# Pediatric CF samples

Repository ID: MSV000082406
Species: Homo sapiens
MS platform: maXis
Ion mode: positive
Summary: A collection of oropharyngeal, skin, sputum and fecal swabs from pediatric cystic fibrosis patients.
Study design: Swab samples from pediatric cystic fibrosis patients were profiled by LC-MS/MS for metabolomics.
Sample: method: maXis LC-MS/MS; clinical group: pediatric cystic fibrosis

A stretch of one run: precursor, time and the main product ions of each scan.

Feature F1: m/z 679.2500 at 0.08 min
DOMINANT:
337.1019; 365.1355
INTERMEDIATE:
338.1099; 366.1382
MINOR:
339.1116

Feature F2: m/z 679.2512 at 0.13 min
DOMINANT:
337.1037; 365.1347
INTERMEDIATE:
338.1052; 366.1413
MINOR:
339.1100

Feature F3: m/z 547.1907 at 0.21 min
DOMINANT:
337.1041
INTERMEDIATE:
233.0772; 338.1049
MINOR:
339.1122

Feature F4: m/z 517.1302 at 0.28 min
DOMINANT:
337.1042
INTERMEDIATE:
173.0114; 185.0281; 193.0028; 215.0382; 217.0083; 237.0001; 335.0947; 338.1044; 365.1067

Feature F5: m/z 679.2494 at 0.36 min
DOMINANT:
337.1027; 365.1344
INTERMEDIATE:
338.1063; 366.1392
MINOR:
203.0523; 339.1104; 367.1415

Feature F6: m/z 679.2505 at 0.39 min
DOMINANT:
337.1030; 365.1349
INTERMEDIATE:
338.1071; 366.1382
MINOR:
243.1035; 367.1419; 390.9243

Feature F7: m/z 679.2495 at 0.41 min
DOMINANT:
337.1022; 365.1347
INTERMEDIATE:
338.1065; 366.1380
MINOR:
367.1405

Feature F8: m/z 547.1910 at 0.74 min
DOMINANT:
337.1040; 338.1082
INTERMEDIATE:
149.0597; 233.0766; 234.0725

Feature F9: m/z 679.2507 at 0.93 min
DOMINANT:
337.1048; 365.1352
INTERMEDIATE:
338.1085; 366.1374
MINOR:
163.0795; 365.1906

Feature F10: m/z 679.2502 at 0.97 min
DOMINANT:
337.1035; 365.1348
INTERMEDIATE:
366.1393
MINOR:
338.1016

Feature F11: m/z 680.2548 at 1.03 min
DOMINANT:
337.1046; 365.1347; 366.1398
INTERMEDIATE:
338.1076
MINOR:
113.0604; 184.9912; 213.1162; 261.1150; 365.3873; 413.9770

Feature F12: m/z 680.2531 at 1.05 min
DOMINANT:
337.1042; 365.1344; 366.1378
INTERMEDIATE:
338.1076
MINOR:
233.0898; 337.3253; 349.0723; 367.1270; 420.8011; 426.8205

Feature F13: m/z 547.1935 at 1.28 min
DOMINANT:
337.1031
INTERMEDIATE:
231.0007; 233.0769; 338.1071
MINOR:
191.0195; 199.1320; 203.0332; 337.2112; 417.0928; 537.1495

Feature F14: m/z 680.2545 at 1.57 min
DOMINANT:
337.1030; 365.1344; 366.1409
INTERMEDIATE:
338.1056
MINOR:
233.0768; 365.0454; 367.1393; 369.2871; 447.0792; 600.9827

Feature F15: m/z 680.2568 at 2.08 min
DOMINANT:
337.1047; 365.1338
INTERMEDIATE:
366.1392
MINOR:
235.0863; 338.0984; 339.1064; 375.0925; 462.9477; 477.0645; 518.7355

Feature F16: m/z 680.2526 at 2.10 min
DOMINANT:
337.1037; 365.1329; 366.1360
INTERMEDIATE:
338.1086; 504.8506
MINOR:
161.0040; 163.0771; 415.0366; 454.7640; 474.9858

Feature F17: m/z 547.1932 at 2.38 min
DOMINANT:
337.1041; 338.1059
INTERMEDIATE:
233.0758
MINOR:
183.0924; 249.0427; 367.9989; 396.9366; 471.2495; 502.8228; 544.2469

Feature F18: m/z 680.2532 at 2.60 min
DOMINANT:
337.1042; 365.1336; 366.1390
INTERMEDIATE:
338.1038; 367.1455
MINOR:
233.0781; 320.0067; 339.1066; 434.3210; 568.8699

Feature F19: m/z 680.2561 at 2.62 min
DOMINANT:
337.1043; 365.1351
INTERMEDIATE:
338.1068; 366.1385
MINOR:
209.0794; 339.1110; 365.1972; 367.1355; 418.1897; 548.8629

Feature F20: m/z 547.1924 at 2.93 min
DOMINANT:
337.1025
INTERMEDIATE:
233.0764; 338.1066; 339.1096
MINOR:
178.0833; 203.0830; 279.1295; 283.1764; 349.9632; 491.2383

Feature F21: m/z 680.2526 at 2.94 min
DOMINANT:
337.1027; 365.1346
INTERMEDIATE:
338.1075; 366.1364
MINOR:
367.1420

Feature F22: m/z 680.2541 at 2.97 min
DOMINANT:
337.1026; 365.1340
INTERMEDIATE:
338.1048; 366.1390
MINOR:
367.1383

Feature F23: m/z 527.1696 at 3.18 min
DOMINANT:
525.2852; 527.1744
INTERMEDIATE:
149.0614; 154.0628; 231.1370; 365.1230; 402.4335; 467.1469; 493.1717; 499.1193

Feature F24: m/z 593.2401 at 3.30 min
DOMINANT:
337.1023; 349.1108; 365.1357; 593.2404
INTERMEDIATE:
279.1179; 283.1486; 285.1248; 350.1078; 447.1833; 448.1947

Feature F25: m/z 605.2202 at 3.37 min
DOMINANT:
365.1348; 605.2143
INTERMEDIATE:
181.0486; 251.1156; 265.1354; 295.1188; 337.1033; 366.1319; 413.0212; 461.1053

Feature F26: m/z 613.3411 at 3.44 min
DOMINANT:
365.1332; 613.3395
INTERMEDIATE:
240.1444; 249.1102; 297.1640; 301.0033; 337.1067; 367.1496; 455.3975; 459.5055

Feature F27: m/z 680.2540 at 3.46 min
DOMINANT:
337.1028; 365.1342
INTERMEDIATE:
338.1056; 366.1400
MINOR:
249.1091; 253.1277; 339.1066; 367.1437; 368.1437; 536.1076

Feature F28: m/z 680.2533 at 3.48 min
DOMINANT:
337.1030; 365.1346; 366.1369
INTERMEDIATE:
338.1093; 367.1448
MINOR:
105.0323; 337.1531; 339.1747; 365.1947; 366.1844

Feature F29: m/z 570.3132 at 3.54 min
DOMINANT:
249.1109; 570.3156
INTERMEDIATE:
149.0641; 175.0809; 232.0962; 233.1126; 251.1456; 337.1044; 400.1292; 523.2697

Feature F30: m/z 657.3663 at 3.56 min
DOMINANT:
657.3665
INTERMEDIATE:
279.1429; 310.0257; 325.0836; 338.1061; 339.1035; 343.1732; 356.0349; 365.1390; 499.1526

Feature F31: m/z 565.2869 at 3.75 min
DOMINANT:
337.1018; 338.1052; 442.2233
INTERMEDIATE:
181.0500; 247.1443; 339.1039; 365.1328; 442.7225; 451.0493; 565.2913

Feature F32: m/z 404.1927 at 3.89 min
DOMINANT:
272.1483
INTERMEDIATE:
132.0691; 173.0696; 174.0787; 202.0191; 233.0770; 245.1171; 271.0880; 273.1522; 361.2680

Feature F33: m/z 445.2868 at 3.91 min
DOMINANT:
133.0871; 177.1160; 233.0767
INTERMEDIATE:
163.0717; 175.0945; 221.1292; 261.1064; 279.9772; 283.1792; 315.1732

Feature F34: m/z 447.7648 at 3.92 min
DOMINANT:
89.0596; 102.0678; 133.0840; 177.1112; 221.1362; 239.1234; 261.1079; 268.0932; 281.0995; 445.1820

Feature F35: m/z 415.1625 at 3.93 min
DOMINANT:
227.0587; 245.0677; 263.0781
INTERMEDIATE:
171.0316; 189.0428; 207.0512; 209.0474; 229.0884; 246.0737; 247.1020

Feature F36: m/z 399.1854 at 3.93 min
DOMINANT:
211.0884; 229.0904; 247.1002
INTERMEDIATE:
191.0762; 193.0690; 230.0923; 231.0877; 248.1030; 381.1731; 399.1848

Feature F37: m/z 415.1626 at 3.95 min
DOMINANT:
227.0568; 245.0684; 263.0784
INTERMEDIATE:
189.0428; 209.0521; 211.0801; 229.0898; 233.0693; 246.0741; 264.0796

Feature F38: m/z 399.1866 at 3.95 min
DOMINANT:
211.0868; 229.0919; 247.1020
INTERMEDIATE:
193.0699; 227.0606; 230.0960; 231.0896; 248.1050; 263.0777; 381.1753

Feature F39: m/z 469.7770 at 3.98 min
DOMINANT:
133.0839; 155.1018; 177.1079; 191.0690; 237.1130; 261.1078; 283.1732; 309.1985; 348.1115
INTERMEDIATE:
175.0955

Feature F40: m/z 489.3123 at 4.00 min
DOMINANT:
133.0886; 173.0770; 177.1128; 221.1385; 337.0988
INTERMEDIATE:
134.0894; 155.0992; 218.0890; 278.1261; 315.1310

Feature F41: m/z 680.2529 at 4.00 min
DOMINANT:
337.1026; 365.1337; 366.1376
INTERMEDIATE:
338.1056
MINOR:
77.0414; 243.0989; 364.1952; 365.1911; 367.1412; 393.1841

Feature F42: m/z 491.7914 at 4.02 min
DOMINANT:
107.0488; 133.0658; 133.0846; 177.1111; 181.0461; 191.1059; 233.0740; 244.1135; 279.1183; 325.0949

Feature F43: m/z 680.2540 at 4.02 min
DOMINANT:
337.1031; 365.1339
INTERMEDIATE:
338.1089; 366.1387
MINOR:
181.0483; 281.0461; 284.0784; 367.1412; 367.2075; 671.6904

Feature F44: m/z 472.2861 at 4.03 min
DOMINANT:
181.0496; 233.0781; 261.1084; 262.1133; 263.1269; 265.1386
INTERMEDIATE:
250.0665; 265.1126; 349.0851; 351.1509

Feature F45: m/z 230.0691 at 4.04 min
DOMINANT:
105.0330; 149.0589; 215.0223
INTERMEDIATE:
100.9891; 106.0360; 150.0636; 160.9897; 179.0005; 197.0111
MINOR:
202.0134

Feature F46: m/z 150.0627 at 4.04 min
DOMINANT:
77.0382; 105.0337
INTERMEDIATE:
74.0133; 95.0517; 105.0723; 106.0372; 106.0624; 125.0436; 133.0840
MINOR:
134.0983

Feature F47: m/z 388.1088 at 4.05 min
DOMINANT:
105.0336; 181.0488; 215.0204; 267.0534; 282.0807; 285.0638
INTERMEDIATE:
149.0586; 153.0559; 197.0105; 233.0756

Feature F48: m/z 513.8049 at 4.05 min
DOMINANT:
233.0785
INTERMEDIATE:
89.0605; 133.0833; 177.1116; 230.0684; 300.9954; 305.1341; 306.1404; 307.1106; 326.1268

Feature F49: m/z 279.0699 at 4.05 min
DOMINANT:
105.0330; 199.0448
INTERMEDIATE:
107.0479; 149.0581; 163.0189; 197.0119; 200.0418; 201.0422; 215.0244; 251.0762

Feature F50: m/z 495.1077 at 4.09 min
DOMINANT:
215.0212; 267.0539; 285.0641
INTERMEDIATE:
151.0383; 160.9915; 178.9983; 181.0474; 197.0142; 249.0412; 303.0293

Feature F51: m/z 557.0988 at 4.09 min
DOMINANT:
267.0544; 285.0635; 347.0100; 365.0198
INTERMEDIATE:
197.0091; 249.0401; 301.0505; 348.0190; 349.1605; 366.0274

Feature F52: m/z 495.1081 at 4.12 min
DOMINANT:
151.0393; 179.0022; 185.0802; 215.0215; 249.0419; 267.0496; 285.0627
INTERMEDIATE:
153.0541; 286.0645; 295.0818

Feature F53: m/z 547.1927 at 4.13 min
DOMINANT:
337.1032
INTERMEDIATE:
233.0779; 338.1076
MINOR:
133.0848; 181.0506; 234.0787; 285.0702; 335.1787; 339.1075

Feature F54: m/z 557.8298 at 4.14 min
DOMINANT:
89.0594; 133.0882; 233.0770; 347.0092; 365.0207
INTERMEDIATE:
347.1801; 348.0131; 351.1805; 366.0219; 367.0255

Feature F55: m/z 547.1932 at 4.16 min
DOMINANT:
337.1026
INTERMEDIATE:
233.0776; 338.1048
MINOR:
177.1110; 234.0817; 339.1149

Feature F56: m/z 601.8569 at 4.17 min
DOMINANT:
89.0609; 133.0845; 134.0867; 166.0877; 177.1095; 188.1039; 221.1362; 365.1393; 366.1353; 601.8522

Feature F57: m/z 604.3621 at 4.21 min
DOMINANT:
337.1081; 365.1375
INTERMEDIATE:
89.1208; 133.0851; 163.0722; 233.0775; 261.1102; 289.1447; 351.2214; 601.8420

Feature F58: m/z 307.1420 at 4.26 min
DOMINANT:
191.0582; 209.0692
INTERMEDIATE:
173.0479; 210.0713
MINOR:
128.9853; 155.0366; 163.0271; 192.0585; 193.0880; 227.0775

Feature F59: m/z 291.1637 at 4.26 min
DOMINANT:
193.0909
INTERMEDIATE:
175.0811; 194.0939; 195.0892; 209.0691; 231.1076; 255.1427; 273.1563
MINOR:
157.0694; 176.0795

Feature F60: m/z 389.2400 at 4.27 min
DOMINANT:
193.0886; 209.0691; 273.1556
INTERMEDIATE:
177.0448; 194.0994; 197.0127; 227.0749; 231.1031; 291.1664; 293.1570

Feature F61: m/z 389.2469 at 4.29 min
DOMINANT:
389.2492
INTERMEDIATE:
173.0444; 192.0862; 193.0892; 201.0375; 209.0686; 216.1032; 257.1422; 261.1548; 273.1516

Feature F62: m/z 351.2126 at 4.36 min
DOMINANT:
349.1943; 351.2126
INTERMEDIATE:
107.0311; 118.0287; 141.0908; 145.1019; 197.0114; 299.3407; 331.2140; 333.2050

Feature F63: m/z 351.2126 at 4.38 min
DOMINANT:
351.2128
INTERMEDIATE:
215.0212; 333.1973; 349.1977
MINOR:
145.0922; 149.0602; 163.0625; 193.1171; 197.0068; 232.2091

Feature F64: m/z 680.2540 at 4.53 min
DOMINANT:
337.1042; 365.1341
INTERMEDIATE:
335.1800; 338.1058; 366.1375; 367.1384
MINOR:
177.0885; 336.1797; 337.1930; 368.1466

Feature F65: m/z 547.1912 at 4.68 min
DOMINANT:
337.1035
INTERMEDIATE:
233.0783; 338.1062
MINOR:
125.0938; 196.0862; 306.1490; 332.9591; 339.1058; 365.1297; 387.0595

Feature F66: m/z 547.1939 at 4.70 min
DOMINANT:
337.1030
INTERMEDIATE:
233.0788; 261.1077; 338.1056
MINOR:
175.0318; 215.0227; 321.1669; 323.0792; 329.1166; 339.1059

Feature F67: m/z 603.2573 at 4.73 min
DOMINANT:
365.1352
INTERMEDIATE:
261.1106; 366.1379
MINOR:
262.1096; 279.1549; 337.1042; 364.2199; 367.1389; 375.0365; 545.3541

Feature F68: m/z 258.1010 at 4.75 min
DOMINANT:
105.0335
INTERMEDIATE:
106.0393; 107.0422; 136.0468; 160.9898; 163.0749; 195.9482; 209.0687; 215.0276; 233.0721

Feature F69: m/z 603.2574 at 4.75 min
DOMINANT:
365.1337
INTERMEDIATE:
261.1074; 366.1364; 367.1323
MINOR:
84.0816; 262.1105; 289.1372; 291.1543; 367.2127; 374.9979

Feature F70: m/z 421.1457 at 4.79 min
DOMINANT:
421.1414
INTERMEDIATE:
152.9952; 162.9786; 217.1049; 261.1081; 262.1187; 283.0827; 419.2348
MINOR:
207.0373; 247.0968

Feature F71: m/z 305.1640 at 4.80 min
DOMINANT:
105.0343; 181.0332; 199.0447; 221.0642
INTERMEDIATE:
145.0127; 149.0560; 173.0201; 200.0483; 215.0169; 240.0766

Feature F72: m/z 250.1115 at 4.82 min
DOMINANT:
105.0332; 199.0439; 201.0426; 221.0639; 239.0760
INTERMEDIATE:
163.0747; 181.0363; 200.0429; 222.0687; 241.0759

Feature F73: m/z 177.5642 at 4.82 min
DOMINANT:
105.0335; 133.0143
INTERMEDIATE:
77.0382; 91.0563; 115.0067; 120.9808; 131.0760; 135.0521; 149.0292; 151.0309

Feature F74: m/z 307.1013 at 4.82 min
DOMINANT:
105.0322; 199.0444; 201.0383; 239.0729
INTERMEDIATE:
135.0516; 149.0315; 163.0263; 173.0199; 181.0318; 215.0294

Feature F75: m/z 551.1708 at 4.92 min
DOMINANT:
197.0109; 215.0226; 295.0854; 313.0509; 313.0941; 331.0609; 333.0569
INTERMEDIATE:
255.0536; 261.1084; 277.0712

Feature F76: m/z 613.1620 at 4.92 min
DOMINANT:
313.0973; 375.0416; 393.0516
INTERMEDIATE:
261.1034; 271.0150; 295.0840; 375.2008; 377.1902; 391.0845; 394.0535

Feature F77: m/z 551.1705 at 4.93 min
DOMINANT:
179.0027; 215.0271; 261.1068; 295.0839; 313.0508; 313.0967; 331.0640; 333.0568
INTERMEDIATE:
163.0743; 278.0779

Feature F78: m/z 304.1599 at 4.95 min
DOMINANT:
197.0116; 215.0218; 263.0778
INTERMEDIATE:
105.0328; 160.9883; 209.0674; 229.0796; 245.0675; 247.0847; 287.1118

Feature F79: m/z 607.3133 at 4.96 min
DOMINANT:
365.1341; 366.1375; 369.1947; 387.2033
INTERMEDIATE:
261.1053; 262.1108; 287.1160; 367.1416; 370.2053; 388.2103

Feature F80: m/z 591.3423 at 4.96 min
DOMINANT:
261.1082; 353.2277; 354.2254; 371.2280
INTERMEDIATE:
262.1116; 271.1357; 335.2041; 355.2214; 365.1327; 372.2216

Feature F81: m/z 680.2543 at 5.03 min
DOMINANT:
337.1042; 365.1349
INTERMEDIATE:
338.1059; 366.1379
MINOR:
195.1044; 222.1272; 339.1067; 365.1870; 367.1363; 367.1810

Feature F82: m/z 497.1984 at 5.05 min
DOMINANT:
261.1069; 377.1552
INTERMEDIATE:
175.1087; 259.0919; 262.1117; 437.1809; 438.1819; 497.1987
MINOR:
129.0592; 494.3167

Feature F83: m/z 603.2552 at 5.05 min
DOMINANT:
261.1085; 365.1334
INTERMEDIATE:
262.1089; 337.1025; 366.1389; 367.1395
MINOR:
139.0718; 157.0985; 235.1313; 293.1727

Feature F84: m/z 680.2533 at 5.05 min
DOMINANT:
337.1029; 365.1345
INTERMEDIATE:
338.1075; 366.1375; 367.1416
MINOR:
163.1114; 233.0774; 243.0959; 335.1830; 365.1976

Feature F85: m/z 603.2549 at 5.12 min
DOMINANT:
365.1350
INTERMEDIATE:
259.0928; 261.1101; 337.1044; 366.1371; 367.1444
MINOR:
163.0716; 260.0962; 262.1201; 339.1069

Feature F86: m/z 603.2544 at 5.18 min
DOMINANT:
365.1348; 366.1392
INTERMEDIATE:
261.1058; 337.1057
MINOR:
125.0810; 149.0574; 233.0782; 447.0976; 460.8939; 543.2140

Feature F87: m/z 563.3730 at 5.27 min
DOMINANT:
563.3734
INTERMEDIATE:
143.0863; 201.1225; 295.1879; 337.1011
MINOR:
159.1192; 177.0543; 249.1122; 251.1239; 561.3260

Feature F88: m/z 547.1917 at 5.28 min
DOMINANT:
337.1032
INTERMEDIATE:
233.0777; 338.1053
MINOR:
235.1200; 261.1179; 269.1217; 278.0222; 346.1980; 351.2211; 545.2754

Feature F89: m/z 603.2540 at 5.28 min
DOMINANT:
365.1329; 366.1397
INTERMEDIATE:
261.1084; 262.1250; 332.1078; 337.1046; 339.0230; 365.1956; 367.1422; 390.0056

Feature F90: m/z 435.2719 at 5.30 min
DOMINANT:
435.2704
INTERMEDIATE:
91.0575; 105.0314; 117.0755; 208.0581; 227.1255; 374.0777; 380.9605; 433.2170; 433.2576

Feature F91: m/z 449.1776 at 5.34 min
DOMINANT:
333.0950; 449.1740
INTERMEDIATE:
133.0652; 233.0734; 256.2288; 285.0636; 447.2726
MINOR:
215.9660; 219.0804; 282.0098

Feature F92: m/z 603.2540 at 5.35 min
DOMINANT:
365.1359; 366.1373
INTERMEDIATE:
261.1086; 337.1015
MINOR:
243.0931; 291.1589; 325.1960; 329.1333; 370.0489; 403.1338

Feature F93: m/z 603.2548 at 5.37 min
DOMINANT:
261.1095; 365.1355; 366.1380
INTERMEDIATE:
262.1146; 293.1735; 337.1038; 425.3387
MINOR:
265.1668; 476.1604; 526.0881

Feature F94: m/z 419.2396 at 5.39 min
DOMINANT:
419.2356
INTERMEDIATE:
149.0575; 163.0510; 233.0731; 261.1086; 277.1036; 280.0837; 289.0582; 324.9318; 417.2322

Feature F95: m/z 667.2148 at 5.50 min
DOMINANT:
337.1034; 353.0977
INTERMEDIATE:
227.1406; 338.1063; 354.0991; 365.1361; 549.2371; 609.2404
MINOR:
335.1839; 355.1044

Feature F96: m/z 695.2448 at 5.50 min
DOMINANT:
353.0984; 365.1333; 366.1385
INTERMEDIATE:
337.1044; 354.1014; 355.1097
MINOR:
195.0603; 227.1410; 364.9706; 514.0117

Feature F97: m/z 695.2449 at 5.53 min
DOMINANT:
353.0977; 365.1335
INTERMEDIATE:
354.1010; 366.1367
MINOR:
337.1111; 338.1048; 355.1029; 364.2184; 365.2023; 367.1404

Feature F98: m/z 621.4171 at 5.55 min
DOMINANT:
353.0948; 621.4172
INTERMEDIATE:
293.1710; 337.1034; 365.1218
MINOR:
149.0703; 307.1932; 309.1307; 314.8818; 619.3760

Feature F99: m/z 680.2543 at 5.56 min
DOMINANT:
337.1039; 353.0994; 365.1348
INTERMEDIATE:
338.1055; 366.1379
MINOR:
339.1087; 354.0925; 365.2214; 365.2678; 367.1416

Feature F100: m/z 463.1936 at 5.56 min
DOMINANT:
463.1907
INTERMEDIATE:
139.1270; 191.0639; 233.0734; 235.1672; 239.2003; 262.9658; 314.1977; 347.0984; 461.2545

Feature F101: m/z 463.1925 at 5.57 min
DOMINANT:
463.1895
INTERMEDIATE:
109.0993; 115.0412; 133.0653; 150.0619; 175.1476; 185.0523; 233.0798; 267.0545; 347.1075

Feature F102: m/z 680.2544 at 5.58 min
DOMINANT:
337.1050; 365.1344; 366.1362
INTERMEDIATE:
338.1047; 353.0987
MINOR:
339.1029; 354.1021; 366.0934; 367.1406; 367.2070

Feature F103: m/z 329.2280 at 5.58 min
DOMINANT:
105.0337; 121.0276; 149.0588
INTERMEDIATE:
93.0726; 137.0294; 165.0555; 205.2258; 329.2296
MINOR:
77.0377; 276.2058

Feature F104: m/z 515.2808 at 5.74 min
DOMINANT:
269.1333
INTERMEDIATE:
261.1083; 270.1377; 277.1741
MINOR:
153.1278; 165.1286; 267.1532; 271.1441; 319.1531; 332.8976

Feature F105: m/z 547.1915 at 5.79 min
DOMINANT:
337.1040
INTERMEDIATE:
233.0768; 234.0774; 338.1072; 545.3539
MINOR:
239.0928; 305.1393; 337.0602; 339.1017; 366.4258

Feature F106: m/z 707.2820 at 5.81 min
DOMINANT:
365.1372
INTERMEDIATE:
337.0984; 366.1397; 367.1373
MINOR:
91.0536; 209.1372; 261.1182; 268.8340; 381.0822; 439.2364

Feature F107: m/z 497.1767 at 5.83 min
DOMINANT:
233.0767; 497.1802
INTERMEDIATE:
152.0833; 183.1040; 215.0221; 223.1669; 261.1094; 277.0679; 340.1156; 381.0944

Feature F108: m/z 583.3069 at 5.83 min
DOMINANT:
337.1040; 338.1091; 583.3011
INTERMEDIATE:
227.1244; 267.1538; 385.1658; 396.2072; 409.2107; 423.1941; 581.3242

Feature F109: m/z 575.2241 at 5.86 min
DOMINANT:
261.1093; 337.1026; 365.1320
INTERMEDIATE:
262.1124; 335.0890; 338.1048; 366.1378
MINOR:
263.1205; 336.0854; 365.2958

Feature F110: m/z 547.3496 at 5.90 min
DOMINANT:
337.1028
INTERMEDIATE:
97.0994; 125.0965; 171.1024; 189.1119; 233.0790; 245.1362; 338.1074; 339.1139; 369.2346

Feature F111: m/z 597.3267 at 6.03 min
DOMINANT:
409.2179; 597.3235
INTERMEDIATE:
211.0884; 227.1219; 285.1130; 381.1711; 410.2131; 437.2120; 455.2175; 595.3464

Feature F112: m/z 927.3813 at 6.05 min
DOMINANT:
927.3843
INTERMEDIATE:
261.1118; 337.1043; 425.2258; 867.3552; 923.0166; 924.0187
MINOR:
305.1920; 365.1368; 868.3806

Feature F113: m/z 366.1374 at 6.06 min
DOMINANT:
105.0329; 149.0589
INTERMEDIATE:
106.0366; 150.0616; 181.0441; 217.0475
MINOR:
182.0594; 187.1254; 227.0582; 257.1084

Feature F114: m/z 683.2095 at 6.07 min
DOMINANT:
337.1033; 365.1358
INTERMEDIATE:
217.0459; 338.1052; 339.1108; 366.1377; 369.0909
MINOR:
149.0587; 366.1030; 437.1893

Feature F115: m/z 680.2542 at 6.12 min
DOMINANT:
337.1031; 365.1352; 366.1391
INTERMEDIATE:
338.1068; 367.1445
MINOR:
217.0434; 335.2139; 339.1162; 341.1926; 363.1750

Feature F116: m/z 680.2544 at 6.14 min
DOMINANT:
337.1036; 365.1353; 366.1390
INTERMEDIATE:
338.1071
MINOR:
341.1908; 367.1338; 368.1445; 437.1966; 641.2902; 677.3882

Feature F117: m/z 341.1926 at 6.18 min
DOMINANT:
105.0335
INTERMEDIATE:
84.9588; 122.0852; 145.1114; 147.1175; 163.0729; 215.0245; 221.1148; 232.1126; 273.0068

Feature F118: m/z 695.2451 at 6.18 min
DOMINANT:
381.1290
INTERMEDIATE:
337.1033; 382.1317
MINOR:
335.2137; 337.2362; 338.1061; 365.1395; 382.1891; 383.1365; 485.2603
